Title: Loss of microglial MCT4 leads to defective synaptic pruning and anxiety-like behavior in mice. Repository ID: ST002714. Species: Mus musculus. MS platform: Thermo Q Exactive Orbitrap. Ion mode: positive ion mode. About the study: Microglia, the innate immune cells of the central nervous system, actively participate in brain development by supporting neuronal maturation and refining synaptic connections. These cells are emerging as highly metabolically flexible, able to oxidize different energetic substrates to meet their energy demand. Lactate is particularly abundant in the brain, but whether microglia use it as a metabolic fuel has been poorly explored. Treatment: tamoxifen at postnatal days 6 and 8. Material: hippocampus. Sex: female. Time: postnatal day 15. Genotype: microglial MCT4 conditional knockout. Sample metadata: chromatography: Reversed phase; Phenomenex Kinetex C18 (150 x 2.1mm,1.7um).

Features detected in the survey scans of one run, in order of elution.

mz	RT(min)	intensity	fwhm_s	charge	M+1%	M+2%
261.145	1.72	1.5e5	1	-	-	-
231.171	1.72	1.1e5	1	-	-	-
283.175	1.72	5.7e5	1	-	-	-
319.137	1.72	4.3e5	1	-	-	-
305.157	1.72	3.3e5	1	-	-	-
222.149	1.72	1.2e5	2	-	-	-
115.075	1.72	1.1e5	20	-	-	-
329.918	1.72	5.7e4	6	-	-	-
641.576	1.73	2.0e5	1	-	-	-
651.185	1.73	1.6e5	1	-	-	-
100.076	1.73	1.1e5	8	-	-	-
229.137	1.73	1.1e5	2	-	-	-
200.996	1.73	4.0e5	7	-	-	-
88.509	1.73	3.8e5	7	-	-	-
111.985	1.73	3.0e5	59	-	-	-
140.986	1.73	2.8e5	14	-	-	-
102.533	1.73	2.3e5	11	-	-	-
135.102	1.73	2.1e5	1	-	-	-
113.017	1.73	1.8e5	9	-	-	-
125.071	1.73	1.0e5	21	-	-	-
355.876	1.73	9.7e4	8	-	-	-
650.985	1.73	8.6e4	2	-	-	-
154.486	1.73	8.3e4	6	-	-	-
120.081	1.73	7.5e4	4	-	-	-
169.006	1.73	7.1e4	9	-	-	-
120.015	1.73	6.4e4	5	-	-	-
113.007	1.73	6.2e4	10	-	-	-
183.982	1.73	5.5e4	9	-	-	-
143.981	1.73	5.4e4	4	-	-	-
432.281	1.74	6.8e5	1	-	-	-
157.989	1.74	6.2e5	9	-	-	-
68.993	1.74	5.1e5	7	-	-	-
169.978	1.74	5.1e5	9	-	-	-
328.916	1.74	4.7e5	13	-	-	-
195.994	1.74	2.3e5	12	-	-	-
90.507	1.74	2.1e5	3	-	-	-
225.110	1.74	1.7e5	2	-	-	-
90.007	1.74	1.4e5	9	-	-	-
714.729	1.74	1.4e5	3	-	-	-
779.428	1.74	1.4e5	1	-	-	-
135.992	1.74	8.7e4	8	-	-	-
167.107	1.74	8.5e4	6	-	-	-
148.112	1.74	7.8e4	4	-	-	-
542.487	1.74	6.7e4	2	-	-	-
162.128	1.74	6.1e4	4	-	-	-
129.959	1.74	5.7e4	9	-	-	-
89.060	1.74	5.6e4	14	-	-	-
110.016	1.74	4.5e5	5	-	-	-
779.703	1.74	1.0e5	2	-	-	-
164.144	1.74	8.6e4	4	-	-	-
99.081	1.74	8.3e4	4	-	-	-
115.075	1.74	6.7e4	5	-	-	-
110.029	1.74	6.5e4	5	-	-	-
141.014	1.74	4.8e4	6	-	-	-
114.091	1.75	4.7e5	4	-	-	-
154.996	1.75	3.2e5	7	-	-	-
520.333	1.75	2.5e5	1	-	-	-
564.359	1.75	1.8e5	2	-	-	-
110.026	1.75	1.2e5	8	-	-	-
714.477	1.75	9.5e4	2	-	-	-
94.547	1.75	7.6e4	3	-	-	-
155.001	1.75	6.9e4	8	-	-	-
154.978	1.75	6.8e4	5	-	-	-
331.915	1.75	5.9e4	4	-	-	-
227.128	1.75	5.8e4	5	-	-	-
164.136	1.75	4.8e4	35	-	-	-
97.065	1.75	4.8e4	5	-	-	-
212.144	1.76	4.6e5	74	-	-	-
165.983	1.76	5.4e4	6	-	-	-
838.449	1.76	5.2e4	3	-	-	-
124.087	1.76	1.8e5	7	-	-	-
89.008	1.76	1.1e5	9	-	-	-
150.996	1.76	6.1e4	9	-	-	-
208.040	1.77	6.0e5	7	-	-	-
68.993	1.77	5.0e5	2	-	-	-
90.009	1.77	4.7e5	9	-	-	-
155.987	1.77	2.4e5	9	-	-	-
159.084	1.77	2.0e5	30	-	-	-
149.024	1.77	1.2e5	3	-	-	-
157.006	1.77	9.9e4	5	-	-	-
180.100	1.77	9.3e4	1	-	-	-
174.128	1.77	8.3e4	4	-	-	-
184.990	1.77	7.2e4	9	-	-	-
201.991	1.77	7.1e4	10	-	-	-
124.059	1.77	6.5e4	8	-	-	-
125.096	1.77	6.3e4	5	-	-	-
134.045	1.77	6.2e4	5	-	-	-
318.887	1.77	6.1e4	4	-	-	-
173.079	1.77	6.0e4	10	-	-	-
160.984	1.77	5.9e4	5	-	-	-
124.039	1.77	5.9e4	13	-	-	-
127.023	1.77	5.5e4	8	-	-	-
166.991	1.77	5.4e4	8	-	-	-
181.123	1.77	5.1e4	9	-	-	-
223.094	1.77	4.9e4	3	-	-	-
234.170	1.77	4.7e4	4	-	-	-
77.043	1.77	4.6e4	8	-	-	-
67.996	1.77	4.4e4	3	-	-	-
158.986	1.77	3.6e5	8	-	-	-
239.175	1.77	3.2e5	3	1	15	-
